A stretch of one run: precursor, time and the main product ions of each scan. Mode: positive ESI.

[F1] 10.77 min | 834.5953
#Mass|I(rel) [%]
86.092|3
95.080|4
123.040|7
181.082|5
184.073|100
185.077|6
193.084|4
197.081|3
224.238|9
236.238|98
237.114|3
237.243|18
252.268|9
254.250|20
255.121|4
256.263|3
264.270|91
265.273|18
267.119|3
282.279|9
283.280|3
361.267|3
462.468|6
474.469|12
492.481|36
493.484|9
494.493|4
816.589|3

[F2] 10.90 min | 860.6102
#Mass|I(rel) [%]
123.039|2
184.073|55
185.074|4
250.255|10
251.256|3
256.264|4
262.254|100
263.257|18
264.263|2
280.265|19
281.268|3
488.479|3
500.485|7
501.485|3
502.506|2
518.494|31
519.500|14
520.512|3
843.602|2

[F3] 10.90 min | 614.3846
#Mass|I(rel) [%]
95.082|6
123.038|8
126.053|18
138.052|68
139.058|11
144.064|6
168.064|26
179.105|4
181.079|10
186.076|6
195.098|9
204.088|12
209.078|6
221.111|5
237.110|12
239.125|4
252.272|12
253.276|5
255.119|6
264.269|100
265.271|11
267.123|5
279.122|5
282.281|11
311.185|4
313.164|7
325.161|7
520.515|8

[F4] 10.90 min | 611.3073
#Mass|I(rel) [%]
123.039|14
126.054|10
137.056|20
138.053|79
144.064|13
168.065|24
179.068|6
181.084|16
183.063|6
186.076|8
193.079|6
195.100|7
197.081|6
204.086|11
209.076|6
237.111|14
251.128|7
252.271|9
264.270|100
265.273|23
267.123|8
282.282|20
295.151|6
309.171|7
313.165|6
325.165|7
502.500|6
520.511|15

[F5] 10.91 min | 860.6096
#Mass|I(rel) [%]
184.073|47
185.077|4
250.253|11
262.254|100
263.258|20
264.267|3
280.264|16
281.268|3
488.485|5
500.483|6
518.495|26
519.495|10
520.503|3
842.598|2

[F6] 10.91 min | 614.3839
#Mass|I(rel) [%]
96.041|5
98.057|4
104.103|3
123.038|5
126.053|16
137.055|6
138.053|66
144.062|6
168.065|18
181.081|5
183.059|4
186.074|11
193.084|4
195.099|5
204.084|7
252.270|9
255.119|4
256.265|4
264.270|100
265.273|15
282.278|18
283.286|4
311.150|5
313.160|4
329.158|5
502.504|7
520.508|10
611.336|4

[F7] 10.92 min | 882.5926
#Mass|I(rel) [%]
86.092|5
123.039|6
137.054|4
138.055|4
146.978|3
181.083|6
184.073|100
185.075|4
193.084|3
195.093|3
197.078|3
209.078|6
251.094|4
255.121|4
326.978|3
379.175|3
443.237|4
453.233|3
499.215|3
603.535|4
605.553|3
882.590|43

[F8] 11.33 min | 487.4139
#Mass|I(rel) [%]
83.083|4
97.060|4
109.101|5
111.081|4
123.040|5
137.096|4
181.081|6
209.078|4
211.099|4
223.088|4
249.106|4
269.138|4
427.362|4
485.400|8
487.413|100

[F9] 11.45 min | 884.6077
#Mass|I(rel) [%]
95.081|1
123.041|1
137.055|1
179.069|1
181.086|1
184.072|14
185.077|2
197.078|1
209.072|1
223.095|1
225.075|1
237.111|2
253.104|1
255.121|1
281.136|1
283.014|1
293.174|1
295.156|2
307.195|1
325.164|1
329.158|1
341.311|1
395.162|1
403.198|1
413.213|1
471.223|1
722.551|1
884.607|100

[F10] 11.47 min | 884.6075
#Mass|I(rel) [%]
86.093|1
119.080|1
123.040|5
137.059|1
181.081|2
184.071|16
185.077|2
186.077|1
195.096|1
197.079|1
225.072|1
237.113|1
237.145|1
251.119|1
255.126|1
263.122|1
283.017|1
311.144|1
329.161|1
341.157|1
347.096|1
365.114|1
417.232|1
453.219|1
605.553|1
722.549|1
723.586|1
884.607|100

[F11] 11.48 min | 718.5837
#Mass|I(rel) [%]
81.067|3
104.103|2
123.038|3
137.056|4
181.083|2
184.073|100
185.074|5
193.082|3
195.098|4
221.115|3
237.108|3
255.123|4
256.264|4
264.269|10
265.254|4
267.120|3
282.281|12
283.281|4
300.292|16
318.299|9
520.511|3
521.513|3
538.522|31
539.524|12
556.531|7
557.538|4
575.505|4
715.529|3

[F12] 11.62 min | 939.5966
#Mass|I(rel) [%]
123.035|4
137.054|4
184.076|5
193.118|3
235.134|3
251.123|3
253.104|3
255.122|3
275.166|3
339.148|3
361.270|3
415.170|3
416.184|5
443.226|3
471.239|3
501.368|3
509.247|4
527.315|6
528.294|5
529.320|3
564.239|3
603.506|3
937.585|7
939.592|100

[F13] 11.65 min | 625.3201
#Mass|I(rel) [%]
123.039|22
137.056|13
181.082|8
193.084|16
195.096|11
197.077|8
209.078|14
221.115|8
223.093|8
235.129|10
237.110|18
239.118|7
253.106|12
255.117|10
267.122|10
279.120|14
307.157|11
325.166|8
327.168|8
329.157|7
335.153|8
335.176|8
337.162|10
353.164|10
540.009|17
558.024|8
622.028|100
623.031|25

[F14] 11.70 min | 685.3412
#Mass|I(rel) [%]
86.091|4
121.061|5
123.038|12
124.997|6
137.055|13
151.070|4
181.082|7
184.073|100
193.082|5
195.099|6
197.078|8
209.077|6
223.097|4
237.109|5
239.086|5
251.125|6
255.119|6
265.143|4
295.153|4
311.145|4
313.167|7
319.154|4
323.148|5
329.164|8
365.198|4
369.186|5
371.173|4
385.187|6

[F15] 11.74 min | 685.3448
#Mass|I(rel) [%]
121.058|10
123.038|25
124.041|6
137.056|11
177.089|5
179.104|7
181.083|6
184.072|100
193.082|12
195.097|10
209.078|11
223.095|9
237.110|10
255.122|14
269.147|6
295.153|6
309.132|8
313.159|6
323.147|7
325.162|5
329.157|13
341.163|7
343.182|5
365.193|8
369.186|8
385.189|7
423.202|5
683.526|8

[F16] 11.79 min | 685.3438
#Mass|I(rel) [%]
123.039|34
137.054|25
139.071|9
181.085|20
184.073|100
195.099|12
197.079|11
209.081|15
211.093|8
221.114|12
223.091|13
237.114|23
251.128|13
253.109|13
255.120|15
277.139|9
295.158|8
313.165|12
321.168|11
323.151|10
325.166|12
329.157|12
339.184|8
341.162|12
349.198|10
369.193|7
381.194|11
383.205|8

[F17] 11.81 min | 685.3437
#Mass|I(rel) [%]
121.060|13
123.041|29
137.055|23
138.061|9
153.051|11
179.063|9
181.083|14
184.072|100
193.084|9
197.077|11
209.078|16
223.094|11
239.087|10
253.109|11
255.122|18
267.118|11
279.158|9
295.151|11
309.165|14
323.147|13
325.165|12
329.155|17
341.164|11
365.195|9
369.195|9
385.187|9
683.527|8
683.565|13

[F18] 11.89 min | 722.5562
#Mass|I(rel) [%]
79.049|2
91.050|1
95.080|2
121.098|2
123.039|3
131.081|2
133.098|2
137.058|2
181.082|2
183.059|1
184.073|46
185.075|3
193.085|2
197.080|2
203.179|2
209.078|2
223.093|2
251.131|2
266.286|3
277.141|1
279.269|3
361.276|15
362.275|2
364.263|2
365.160|2
403.197|1
605.544|1
722.556|100

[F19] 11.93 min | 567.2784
#Mass|I(rel) [%]
121.057|13
123.039|29
123.077|8
137.055|14
163.071|9
181.081|11
193.084|17
195.096|9
207.099|12
209.078|26
223.093|10
235.094|9
237.109|17
251.127|8
253.104|14
267.122|12
279.119|8
281.298|10
282.281|73
283.281|17
295.120|8
299.306|8
309.129|10
309.328|19
310.311|100
311.145|11
311.316|12
321.131|9

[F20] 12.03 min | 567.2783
#Mass|I(rel) [%]
123.040|21
137.054|11
163.072|13
179.068|8
181.083|14
193.084|9
197.079|8
207.099|7
209.079|11
221.112|6
223.092|8
237.109|14
253.107|7
265.143|7
267.120|11
279.122|8
281.298|17
282.281|93
283.282|19
295.115|6
299.308|15
309.325|11
310.314|100
311.317|16
313.162|10
325.165|7
327.339|16
381.187|7

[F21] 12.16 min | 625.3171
#Mass|I(rel) [%]
123.039|28
137.057|18
179.067|9
181.085|30
193.083|17
195.099|9
197.076|10
209.079|23
221.117|10
251.128|11
253.105|13
255.123|11
267.121|13
281.102|10
297.135|9
311.147|9
321.131|9
321.167|9
325.165|22
329.158|9
337.159|9
353.157|10
369.188|11
379.214|8
477.990|11
540.005|17
622.028|100
623.036|11

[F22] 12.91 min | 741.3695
#Mass|I(rel) [%]
121.060|16
123.038|32
137.054|29
181.083|17
184.073|100
193.083|11
197.077|9
207.098|9
209.079|16
237.115|9
253.105|17
255.121|28
267.120|10
295.151|9
309.132|10
309.169|10
311.145|10
313.161|13
321.171|12
323.149|11
329.161|11
341.157|15
365.159|10
381.190|12
383.203|10
385.187|19
387.200|17
397.188|12

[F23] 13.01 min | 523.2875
#Mass|I(rel) [%]
97.063|10
121.060|11
123.037|14
137.057|9
179.102|8
181.085|11
193.083|17
205.120|7
209.079|9
219.137|8
221.113|9
223.094|8
235.130|9
237.112|10
251.124|8
252.266|14
264.269|100
265.102|7
265.277|20
267.123|7
277.143|13
279.117|16
279.160|7
281.140|11
282.280|10
283.284|8
295.110|9
325.166|12

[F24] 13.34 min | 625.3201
#Mass|I(rel) [%]
121.059|16
123.039|100
137.056|40
165.050|15
181.084|38
183.062|19
193.084|28
195.099|18
197.077|19
209.078|34
221.116|18
223.094|21
235.132|14
237.110|21
251.128|15
255.123|20
267.122|14
279.124|15
293.138|17
295.118|13
295.154|20
307.152|15
309.131|14
313.163|12
323.148|17
325.164|18
329.160|17
622.033|20

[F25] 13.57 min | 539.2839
#Mass|I(rel) [%]
121.059|7
123.041|7
137.055|7
163.073|3
177.089|3
179.070|3
181.082|8
195.099|4
197.079|4
207.098|4
209.079|5
223.094|4
235.128|3
237.111|8
251.085|3
267.123|5
277.141|5
279.158|3
281.297|10
282.279|100
283.283|16
284.289|4
293.138|3
295.118|3
299.308|13
300.302|3
537.268|3
539.284|5

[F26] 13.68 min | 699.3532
#Mass|I(rel) [%]
121.060|5
123.039|15
137.054|8
181.083|14
183.064|6
184.073|100
193.081|4
195.095|6
197.078|10
209.081|6
221.116|6
223.093|4
249.109|5
251.124|7
253.105|7
255.122|12
267.120|6
281.138|5
295.155|6
323.152|5
325.163|6
329.159|5
341.159|5
343.174|5
369.187|5
381.191|5
383.211|7
697.615|8

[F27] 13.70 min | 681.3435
#Mass|I(rel) [%]
123.040|88
137.054|30
179.065|19
181.083|39
191.067|20
193.084|24
195.103|33
209.081|42
221.115|21
225.076|24
237.108|24
253.103|23
253.143|20
255.119|27
295.117|24
307.150|20
341.153|22
365.200|19
377.265|19
379.174|29
439.205|53
495.266|56
496.271|42
551.331|100
552.338|40
607.389|60
608.397|24
663.457|25

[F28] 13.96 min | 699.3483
#Mass|I(rel) [%]
121.060|4
123.039|16
137.054|12
138.064|5
165.051|6
181.083|10
184.074|100
193.082|5
196.070|5
197.076|7
209.078|10
221.116|5
223.095|6
237.109|6
249.111|6
251.128|7
253.102|6
253.139|5
255.123|13
271.118|5
277.140|6
309.137|5
325.161|5
329.157|7
337.161|5
365.192|5
381.195|6
385.178|7

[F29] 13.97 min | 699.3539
#Mass|I(rel) [%]
123.040|24
137.057|9
181.084|5
183.063|5
184.073|100
193.081|10
195.096|5
197.078|6
198.082|5
209.079|7
223.089|5
237.115|12
253.105|6
255.122|9
267.123|6
295.153|7
325.165|6
329.156|7
337.162|6
341.158|6
369.189|5
383.164|5
385.185|5
395.202|5
397.184|8
441.212|4
697.606|6
697.657|5

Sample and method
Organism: Homo sapiens
Acquired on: maXis
Study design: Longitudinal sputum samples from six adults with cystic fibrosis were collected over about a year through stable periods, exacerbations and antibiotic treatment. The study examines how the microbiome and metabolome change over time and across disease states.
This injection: method: Bruker maXis Impact II, C18 reversed-phase LC-MS/MS; extract: ethyl acetate and methanol; material: sputum; clinical group: cystic fibrosis
Dataset: Longitudinal CF Sputum Samples
Accession: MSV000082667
